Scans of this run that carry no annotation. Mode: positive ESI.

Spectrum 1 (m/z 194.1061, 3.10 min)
84.940, 13.3
94.976, 8.6
98.043, 9.0
107.031, 30.5
108.032, 7.9
109.969, 9.1
122.980, 9.1
134.989, 7.6
135.028, 100.0
152.937, 9.1

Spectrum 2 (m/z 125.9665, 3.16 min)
84.941, 100.0
102.946, 9.5
111.931, 4.7

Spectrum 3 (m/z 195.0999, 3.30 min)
79.035, 11.4
96.910, 12.3
107.032, 77.0
114.903, 8.0
135.027, 100.0
135.050, 12.5
136.032, 10.8
158.030, 11.2
175.013, 7.5
186.915, 13.6

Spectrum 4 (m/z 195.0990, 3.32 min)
84.944, 8.6
89.936, 5.9
91.032, 9.3
98.040, 12.1
107.030, 39.0
108.035, 12.7
135.028, 100.0
136.031, 8.3
174.971, 6.1
178.016, 9.5

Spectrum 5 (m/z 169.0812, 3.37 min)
79.036, 9.3
80.029, 9.7
81.996, 12.7
84.939, 100.0
98.936, 12.5
107.042, 11.3
113.949, 11.8
117.021, 12.7
122.081, 10.7
140.933, 11.8

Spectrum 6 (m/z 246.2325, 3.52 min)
88.056, 25.1
97.976, 12.9
102.073, 24.5
106.069, 45.0
128.094, 10.7
146.055, 10.7
202.204, 10.9
209.918, 10.7
228.224, 34.3
246.231, 100.0

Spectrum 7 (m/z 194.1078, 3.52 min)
84.942, 5.2
85.930, 15.7
107.030, 100.0
108.035, 11.4
111.026, 8.8
115.919, 8.8
135.027, 93.8
136.032, 6.9
160.055, 11.9
171.032, 11.9

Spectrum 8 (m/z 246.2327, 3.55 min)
84.940, 6.8
88.056, 25.9
90.973, 3.4
102.071, 7.7
106.067, 22.5
123.919, 3.3
202.204, 4.8
215.026, 3.3
228.221, 30.5
246.232, 100.0

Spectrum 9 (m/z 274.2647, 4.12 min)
84.939, 3.3
88.057, 6.8
102.071, 4.6
106.072, 14.4
110.042, 4.1
160.026, 4.8
174.942, 3.7
198.909, 3.5
256.256, 15.7
274.265, 100.0

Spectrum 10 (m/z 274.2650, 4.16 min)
85.082, 1.1
88.056, 15.7
102.073, 6.1
106.068, 12.9
212.225, 1.4
230.236, 3.7
256.253, 19.2
257.256, 2.5
274.265, 100.0

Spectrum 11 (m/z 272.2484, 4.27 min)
88.057, 100.0
100.057, 30.2
102.073, 43.3
106.067, 37.4
158.910, 13.7
212.226, 18.4
254.238, 83.7
255.242, 17.3
256.252, 97.2
272.248, 34.5

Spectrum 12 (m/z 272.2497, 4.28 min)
86.042, 13.4
88.056, 38.6
100.057, 12.6
102.073, 9.7
106.067, 26.2
118.068, 8.4
254.238, 100.0
255.239, 28.2
256.253, 40.9
272.251, 12.2

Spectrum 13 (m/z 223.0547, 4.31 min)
84.916, 14.7
117.056, 11.4
155.960, 14.1
169.021, 12.9
190.991, 19.4
207.021, 66.8
208.022, 21.4
208.999, 100.0
211.005, 12.3
218.983, 12.3

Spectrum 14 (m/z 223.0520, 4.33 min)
114.928, 10.2
133.003, 12.5
134.927, 10.0
172.943, 10.7
178.906, 10.5
190.989, 43.6
207.021, 100.0
208.022, 26.6
209.000, 51.6
210.003, 17.7

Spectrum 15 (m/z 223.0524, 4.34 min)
151.011, 7.3
155.939, 7.1
164.927, 5.9
171.011, 6.4
180.966, 9.0
190.989, 55.1
191.992, 12.6
207.020, 100.0
209.002, 64.8
209.999, 16.4

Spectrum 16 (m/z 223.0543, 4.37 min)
102.954, 9.7
140.952, 10.2
159.030, 9.7
174.999, 11.9
190.991, 28.3
191.982, 11.7
192.989, 10.8
196.979, 19.7
207.021, 100.0
209.001, 60.2

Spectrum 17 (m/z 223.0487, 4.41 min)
101.934, 42.8
102.932, 22.2
182.985, 19.1
190.990, 99.6
191.991, 28.8
206.067, 23.0
207.020, 100.0
209.001, 47.5
209.220, 25.7
211.000, 30.3

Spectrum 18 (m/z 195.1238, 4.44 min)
79.036, 8.3
91.034, 6.4
98.041, 7.1
107.030, 44.8
134.045, 5.8
135.028, 100.0
136.028, 12.2
148.894, 5.7
151.957, 5.5
176.068, 6.8

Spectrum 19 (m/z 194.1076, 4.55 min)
91.035, 8.3
95.030, 6.4
103.990, 6.7
105.047, 6.5
107.031, 50.0
133.050, 7.0
135.028, 100.0
136.030, 7.0
136.960, 7.2
194.106, 11.8

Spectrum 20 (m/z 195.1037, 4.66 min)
98.042, 13.6
107.031, 56.2
108.034, 9.2
123.028, 7.9
135.028, 100.0
136.031, 7.5
149.094, 8.3
154.060, 10.2
171.033, 7.7
174.960, 13.8

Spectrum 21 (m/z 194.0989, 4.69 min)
88.977, 10.2
97.974, 8.3
106.959, 9.1
107.032, 73.1
130.029, 10.8
135.029, 100.0
136.029, 12.2
147.004, 9.6
147.032, 9.1
159.097, 4.8

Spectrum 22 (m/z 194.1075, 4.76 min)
107.031, 32.1
109.940, 6.9
135.028, 100.0
150.036, 7.3
155.064, 7.8
169.039, 8.3
172.945, 8.9
182.038, 5.8
194.105, 13.4

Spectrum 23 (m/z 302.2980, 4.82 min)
88.055, 13.7
102.072, 11.5
106.072, 19.3
200.858, 6.9
212.235, 8.1
240.946, 7.0
258.316, 7.1
284.284, 39.5
295.075, 6.7
302.300, 100.0

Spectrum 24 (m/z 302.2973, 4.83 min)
88.056, 21.3
102.073, 9.7
157.069, 2.9
160.927, 3.2
217.106, 3.7
241.267, 3.6
258.266, 7.4
277.069, 2.8
284.294, 11.6
302.296, 100.0

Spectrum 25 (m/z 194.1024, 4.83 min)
77.019, 9.5
79.034, 6.8
84.940, 7.0
100.012, 10.4
105.033, 6.8
105.076, 9.7
107.032, 78.5
132.952, 8.8
135.028, 100.0
136.031, 8.4

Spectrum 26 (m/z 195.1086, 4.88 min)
77.019, 7.2
91.036, 5.8
107.031, 72.6
116.983, 6.5
135.028, 100.0
136.033, 16.0
154.916, 6.7
155.959, 5.7
170.967, 5.7
180.091, 6.1

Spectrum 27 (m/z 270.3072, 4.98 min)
86.076, 7.9
171.000, 7.3
186.207, 100.0
186.939, 7.0
188.909, 7.9
190.886, 7.3
203.029, 8.6
225.935, 7.3
233.039, 8.0
270.306, 72.6

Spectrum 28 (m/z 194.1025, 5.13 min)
77.019, 6.6
80.040, 10.4
82.912, 6.4
83.909, 6.6
97.975, 9.8
107.032, 62.7
118.932, 10.3
133.048, 6.9
135.029, 100.0
148.080, 8.7

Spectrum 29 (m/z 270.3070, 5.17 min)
85.082, 3.3
102.108, 5.0
184.194, 2.4
185.195, 1.4
186.209, 31.3
187.210, 4.2
270.306, 100.0

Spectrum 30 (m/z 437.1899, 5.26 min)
80.932, 5.5
163.098, 5.4
168.060, 7.1
190.972, 6.2
196.901, 5.1
210.175, 11.3
303.128, 8.5
336.863, 5.9
381.179, 4.9
437.191, 100.0

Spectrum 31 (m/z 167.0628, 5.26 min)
79.033, 8.0
84.940, 100.0
85.947, 10.6
91.035, 15.7
93.052, 7.6
102.953, 8.2
121.059, 11.4
124.071, 31.2
126.061, 12.0
133.965, 9.2

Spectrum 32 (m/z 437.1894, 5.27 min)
142.010, 3.1
160.906, 2.7
212.036, 3.2
222.928, 2.5
235.958, 3.2
287.037, 2.9
292.898, 2.6
303.114, 11.5
344.029, 2.7
437.191, 100.0

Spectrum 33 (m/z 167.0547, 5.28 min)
79.034, 7.9
84.940, 100.0
95.032, 7.4
102.954, 16.3
108.035, 7.2
121.010, 20.3
125.068, 7.9
126.988, 8.9
149.010, 8.9
158.952, 9.1

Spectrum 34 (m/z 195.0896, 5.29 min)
77.020, 10.4
79.035, 5.7
84.942, 8.7
91.036, 5.8
95.031, 47.0
107.031, 28.3
121.011, 22.6
135.029, 100.0
136.031, 13.6
141.125, 6.2

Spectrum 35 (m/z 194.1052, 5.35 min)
77.015, 9.0
84.938, 8.2
98.044, 12.4
98.970, 12.0
107.031, 49.6
125.946, 8.6
135.029, 100.0
149.044, 16.7
150.052, 8.2
162.914, 8.8

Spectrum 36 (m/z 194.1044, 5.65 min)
87.968, 6.4
98.044, 9.6
105.028, 8.2
107.033, 83.0
108.033, 6.6
126.048, 8.5
135.028, 100.0
136.035, 21.0
151.093, 6.9
169.122, 10.5

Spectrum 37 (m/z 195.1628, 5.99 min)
74.982, 5.8
82.046, 5.6
107.031, 35.1
121.011, 4.9
124.094, 10.6
135.028, 100.0
136.031, 13.7
136.942, 5.5
139.091, 4.7
171.016, 4.6

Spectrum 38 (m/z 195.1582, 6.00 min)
84.940, 5.7
107.031, 65.9
108.034, 5.7
109.040, 5.7
126.920, 6.1
135.028, 100.0
139.092, 9.8
140.934, 5.6
143.019, 5.7
178.978, 5.5

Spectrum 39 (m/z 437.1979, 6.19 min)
128.937, 100.0
160.964, 56.2
161.085, 46.1
162.961, 43.8
166.904, 44.9
174.960, 52.8
177.164, 46.1
186.901, 60.7
216.910, 49.4
380.227, 66.3

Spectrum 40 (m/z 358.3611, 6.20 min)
76.988, 12.1
79.964, 21.5
90.958, 15.7
99.007, 11.0
111.044, 10.8
119.034, 15.2
135.051, 10.5
137.044, 20.2
298.877, 24.9
358.364, 100.0

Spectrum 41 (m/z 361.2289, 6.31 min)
81.050, 12.2
86.084, 7.9
90.958, 54.2
94.998, 12.7
106.066, 8.6
226.939, 31.1
314.315, 9.4
347.153, 10.9
352.258, 9.7
361.229, 100.0

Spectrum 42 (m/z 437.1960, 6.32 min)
179.064, 13.1
185.882, 13.8
217.028, 8.5
237.099, 12.6
301.131, 10.1
317.166, 9.0
342.312, 9.8
421.195, 8.5
435.303, 9.0
437.190, 100.0

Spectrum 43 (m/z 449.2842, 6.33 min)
127.019, 3.1
128.937, 7.4
174.938, 3.3
234.906, 2.6
320.379, 3.2
325.974, 2.6
341.011, 2.8
379.196, 2.5
435.448, 3.2
449.286, 100.0

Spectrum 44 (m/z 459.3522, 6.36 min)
84.941, 11.3
102.046, 12.9
184.877, 26.1
223.069, 14.8
227.190, 9.3
252.873, 22.0
427.160, 9.6
439.295, 10.4
441.229, 9.1
459.354, 100.0

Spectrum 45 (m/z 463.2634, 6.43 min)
128.024, 10.6
196.968, 10.3
221.112, 11.9
225.031, 10.6
238.148, 13.8
248.868, 10.3
281.703, 10.6
307.052, 11.9
444.210, 15.9
463.267, 100.0

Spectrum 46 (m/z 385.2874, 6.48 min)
123.022, 8.9
184.877, 12.2
194.928, 8.9
207.019, 12.3
209.003, 9.3
223.052, 19.4
225.032, 16.9
231.972, 8.3
299.047, 24.5
385.286, 100.0

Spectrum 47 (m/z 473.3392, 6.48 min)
83.039, 3.7
98.050, 3.7
128.939, 6.2
129.052, 3.7
176.038, 4.4
186.143, 4.4
200.939, 22.1
415.306, 8.2
471.334, 3.6
473.338, 100.0

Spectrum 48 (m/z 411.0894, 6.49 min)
80.997, 6.7
155.113, 8.9
158.958, 9.4
185.882, 7.7
192.126, 6.5
205.032, 8.1
227.028, 6.0
323.281, 9.2
369.185, 5.7
411.090, 100.0

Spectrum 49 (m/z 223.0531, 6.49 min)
133.002, 22.9
163.085, 17.9
176.108, 16.8
190.992, 76.7
191.989, 29.8
194.991, 19.5
207.021, 100.0
208.027, 38.5
209.000, 43.1
209.036, 17.6

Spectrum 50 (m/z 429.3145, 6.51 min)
90.957, 25.2
128.937, 3.4
133.069, 3.5
158.950, 26.3
184.880, 4.6
228.944, 3.4
241.151, 3.7
311.289, 10.3
357.063, 3.7
429.314, 100.0

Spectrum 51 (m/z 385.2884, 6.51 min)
149.028, 4.3
167.040, 6.3
167.079, 4.2
223.054, 25.3
225.033, 38.9
265.017, 5.5
281.037, 6.7
283.018, 5.8
299.055, 16.2
385.289, 100.0

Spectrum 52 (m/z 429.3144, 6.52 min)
90.958, 32.7
95.067, 4.1
158.952, 9.7
159.954, 3.7
184.884, 3.3
186.875, 3.1
195.092, 3.5
226.945, 12.0
427.304, 4.8
429.313, 100.0

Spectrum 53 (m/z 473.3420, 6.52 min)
100.066, 4.8
128.939, 8.6
132.947, 4.3
158.947, 4.8
200.941, 13.1
201.942, 4.0
246.906, 4.0
359.202, 4.0
411.229, 5.5
473.345, 100.0

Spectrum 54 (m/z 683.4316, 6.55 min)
193.152, 10.4
212.187, 10.4
218.908, 10.9
282.874, 9.9
342.842, 9.9
362.812, 9.9
362.930, 11.6
405.285, 11.9
488.885, 11.6
683.430, 100.0

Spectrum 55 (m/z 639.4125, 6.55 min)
161.959, 10.7
162.982, 10.4
227.117, 10.7
295.113, 11.5
300.894, 17.9
330.929, 12.5
396.898, 13.3
575.312, 12.5
637.102, 11.7
639.410, 100.0

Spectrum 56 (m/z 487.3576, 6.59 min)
80.926, 10.6
90.957, 15.6
128.938, 10.8
185.144, 10.6
211.074, 11.9
228.216, 12.5
343.217, 8.8
374.170, 8.1
485.336, 9.0
487.351, 100.0

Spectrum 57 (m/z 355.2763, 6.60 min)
76.985, 51.0
90.959, 12.4
96.976, 22.1
101.025, 28.6
133.056, 12.9
134.052, 15.3
148.070, 10.7
229.190, 11.7
353.259, 18.0
355.276, 100.0

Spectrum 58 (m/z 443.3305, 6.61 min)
128.938, 9.5
233.165, 3.4
241.032, 1.9
313.246, 3.5
331.102, 4.9
331.167, 3.6
377.249, 4.7
383.171, 2.7
441.315, 10.9
443.332, 100.0

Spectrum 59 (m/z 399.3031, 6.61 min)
158.038, 3.0
177.075, 3.6
181.089, 3.2
184.881, 4.2
233.175, 2.2
262.858, 2.9
273.250, 3.1
295.901, 4.4
397.292, 10.7
399.303, 100.0

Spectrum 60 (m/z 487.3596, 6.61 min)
128.939, 5.8
158.955, 5.0
228.221, 20.2
229.229, 9.3
255.222, 15.3
257.253, 6.7
283.255, 8.7
284.259, 11.7
484.472, 11.1
487.358, 100.0

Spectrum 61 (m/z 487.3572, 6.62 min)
228.221, 27.5
229.221, 10.7
246.238, 7.0
255.226, 6.9
256.255, 5.4
257.257, 5.5
283.257, 19.4
484.471, 11.8
485.474, 7.9
487.357, 100.0

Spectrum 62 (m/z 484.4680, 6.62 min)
88.054, 19.5
102.073, 16.0
228.220, 72.2
229.228, 15.0
246.232, 20.5
255.221, 44.8
256.253, 29.6
283.254, 100.0
382.304, 10.2
484.466, 49.8

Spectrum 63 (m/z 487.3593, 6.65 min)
228.221, 7.8
255.220, 2.7
283.255, 13.7
284.257, 5.0
285.257, 2.1
311.286, 2.6
312.287, 2.2
484.468, 3.9
485.471, 2.5
487.357, 100.0

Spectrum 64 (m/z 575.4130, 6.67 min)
101.052, 2.4
140.049, 3.4
158.953, 2.4
175.018, 3.1
216.922, 2.9
308.327, 3.1
373.143, 2.4
437.192, 2.6
517.318, 4.1
575.412, 100.0

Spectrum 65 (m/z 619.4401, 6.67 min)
125.974, 7.4
128.941, 7.4
166.074, 7.6
267.935, 7.0
312.129, 7.6
373.173, 8.8
415.968, 10.6
477.987, 22.1
540.012, 35.1
619.441, 100.0

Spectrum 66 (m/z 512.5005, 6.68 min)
184.877, 7.5
228.222, 19.0
256.253, 100.0
257.254, 23.0
274.260, 16.1
283.252, 83.5
284.256, 34.8
311.288, 13.4
437.210, 8.4
512.500, 69.8

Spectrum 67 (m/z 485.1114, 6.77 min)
137.042, 13.0
228.229, 14.5
229.227, 13.9
236.923, 15.6
283.262, 34.2
284.065, 12.4
284.263, 19.8
305.153, 13.3
357.134, 13.3
485.112, 100.0

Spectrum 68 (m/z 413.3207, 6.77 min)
81.052, 4.6
119.069, 13.0
177.153, 3.9
205.150, 4.6
277.134, 5.9
295.100, 4.3
329.133, 4.9
357.170, 4.4
411.242, 5.0
413.321, 100.0

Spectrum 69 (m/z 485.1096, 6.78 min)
88.056, 1.7
121.084, 1.7
158.947, 2.1
228.220, 4.2
255.231, 3.5
283.257, 1.9
284.912, 1.5
301.052, 1.8
483.332, 2.9
485.109, 100.0

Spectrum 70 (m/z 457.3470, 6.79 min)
119.064, 5.9
147.100, 6.2
173.048, 7.2
184.874, 25.4
212.188, 7.8
252.873, 5.9
253.862, 8.0
254.851, 5.6
437.206, 12.1
457.346, 100.0

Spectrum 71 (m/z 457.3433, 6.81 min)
182.886, 8.3
212.237, 9.2
240.215, 8.0
252.868, 11.8
271.162, 7.6
393.216, 10.1
440.015, 8.7
455.241, 8.1
455.353, 9.4
457.349, 100.0

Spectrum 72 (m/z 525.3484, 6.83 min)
250.165, 19.2
252.863, 25.6
283.255, 98.9
284.268, 12.4
320.859, 12.0
346.793, 11.8
522.610, 12.0
523.298, 13.4
523.589, 14.3
525.354, 100.0

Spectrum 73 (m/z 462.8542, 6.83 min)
90.958, 22.4
158.946, 15.8
223.054, 50.3
225.034, 36.8
266.990, 15.3
281.044, 33.2
297.080, 19.8
299.052, 100.0
300.057, 19.7
355.064, 22.6

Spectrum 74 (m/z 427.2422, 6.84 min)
85.044, 11.5
90.957, 76.7
128.095, 9.9
158.950, 100.0
167.089, 12.9
201.191, 11.5
226.945, 25.6
347.282, 9.4
357.135, 16.6
427.241, 27.9

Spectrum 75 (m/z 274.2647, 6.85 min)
88.053, 6.8
89.061, 11.2
100.054, 5.2
102.074, 11.1
105.055, 5.9
106.068, 8.3
193.141, 6.4
254.240, 13.3
256.255, 11.1
274.266, 100.0

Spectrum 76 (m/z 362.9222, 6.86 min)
81.051, 6.1
90.958, 100.0
158.949, 32.6
184.884, 9.9
198.996, 5.2
226.941, 21.2
342.139, 4.0

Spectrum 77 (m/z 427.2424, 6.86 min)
90.958, 100.0
127.098, 10.0
158.951, 60.5
170.990, 9.4
226.941, 14.3
237.108, 9.2
261.110, 13.1
324.225, 8.6
357.140, 19.4
385.262, 9.0

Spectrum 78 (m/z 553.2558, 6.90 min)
90.956, 7.7
238.107, 3.2
299.343, 4.3
341.876, 3.5
419.176, 13.5
550.618, 15.2
551.332, 4.5
551.375, 3.5
551.653, 6.8
553.258, 100.0

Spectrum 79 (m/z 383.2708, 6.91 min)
108.028, 7.7
130.038, 6.3
179.069, 7.1
197.096, 5.6
247.242, 3.3
291.194, 5.0
317.195, 5.3
340.345, 6.4
381.301, 4.8
383.271, 100.0

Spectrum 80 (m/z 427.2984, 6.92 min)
90.958, 75.1
123.035, 10.0
158.952, 49.7
226.942, 13.7
315.114, 5.9
357.153, 8.6
425.288, 27.5
425.391, 5.7
425.414, 7.1
427.298, 100.0

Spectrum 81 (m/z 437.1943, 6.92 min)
145.087, 5.4
184.875, 45.4
185.881, 6.4
186.876, 5.4
198.093, 6.5
209.064, 6.4
263.051, 5.7
288.127, 6.0
371.155, 5.6
437.190, 100.0

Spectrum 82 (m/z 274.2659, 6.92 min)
88.056, 19.4
90.955, 4.8
100.061, 5.5
102.073, 4.8
106.137, 6.0
230.125, 6.3
230.239, 7.5
254.243, 15.3
256.251, 13.0
274.265, 100.0

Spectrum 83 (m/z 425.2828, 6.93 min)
111.025, 24.9
169.959, 21.8
170.993, 28.4
227.089, 16.2
294.123, 16.6
301.130, 15.7
302.128, 15.3
377.237, 21.0
423.261, 23.1
425.284, 100.0

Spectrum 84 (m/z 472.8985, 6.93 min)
90.959, 10.2
121.082, 8.2
132.957, 7.2
200.938, 100.0
202.979, 9.8
270.970, 8.4
282.270, 8.2
405.181, 8.4
470.339, 9.2
471.325, 77.7

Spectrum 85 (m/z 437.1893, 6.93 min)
80.932, 7.6
95.069, 6.3
184.877, 21.9
185.879, 16.2
191.055, 7.0
217.086, 6.6
224.866, 7.2
357.145, 10.7
366.977, 6.9
437.187, 100.0

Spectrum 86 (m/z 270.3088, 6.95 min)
86.040, 6.7
159.082, 6.0
177.078, 4.5
186.210, 38.9
212.228, 4.9
226.249, 7.7
229.114, 4.9
254.120, 5.6
270.305, 100.0

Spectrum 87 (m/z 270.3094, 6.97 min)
84.026, 6.9
109.047, 5.4
121.089, 5.3
150.050, 5.1
159.142, 5.1
186.210, 49.1
187.220, 6.9
254.250, 5.3
268.201, 5.8
270.307, 100.0

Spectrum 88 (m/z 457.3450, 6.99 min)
184.876, 16.5
185.974, 7.9
222.176, 5.9
226.946, 8.6
229.011, 9.1
329.124, 9.0
385.181, 5.5
455.297, 5.9
455.332, 11.1
457.348, 100.0

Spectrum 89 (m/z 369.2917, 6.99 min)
116.056, 15.6
123.090, 7.9
184.878, 26.0
185.887, 12.2
199.080, 9.7
203.985, 9.3
223.085, 6.1
253.101, 6.5
279.180, 5.3
369.292, 100.0

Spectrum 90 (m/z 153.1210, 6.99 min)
79.029, 1.9
82.024, 2.1
96.062, 10.0
97.060, 5.0
98.065, 4.5
111.072, 3.6
124.084, 3.3
125.089, 3.7
151.113, 2.3
153.125, 100.0

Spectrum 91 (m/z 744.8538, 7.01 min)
200.940, 100.0
201.940, 6.6
226.941, 14.1
270.987, 9.5
336.920, 57.9
338.927, 6.7
404.911, 9.1
407.139, 5.7
472.900, 5.6
743.328, 8.5

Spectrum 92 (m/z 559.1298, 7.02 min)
90.956, 3.9
158.952, 2.0
174.937, 1.4
225.052, 2.5
283.041, 1.8
283.255, 2.7
311.287, 4.5
356.065, 1.5
544.383, 1.4
559.131, 100.0

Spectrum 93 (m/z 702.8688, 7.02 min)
90.956, 4.3
158.950, 29.8
226.940, 100.0
301.211, 5.9
362.918, 11.7

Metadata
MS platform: maXis
Run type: blank
Method: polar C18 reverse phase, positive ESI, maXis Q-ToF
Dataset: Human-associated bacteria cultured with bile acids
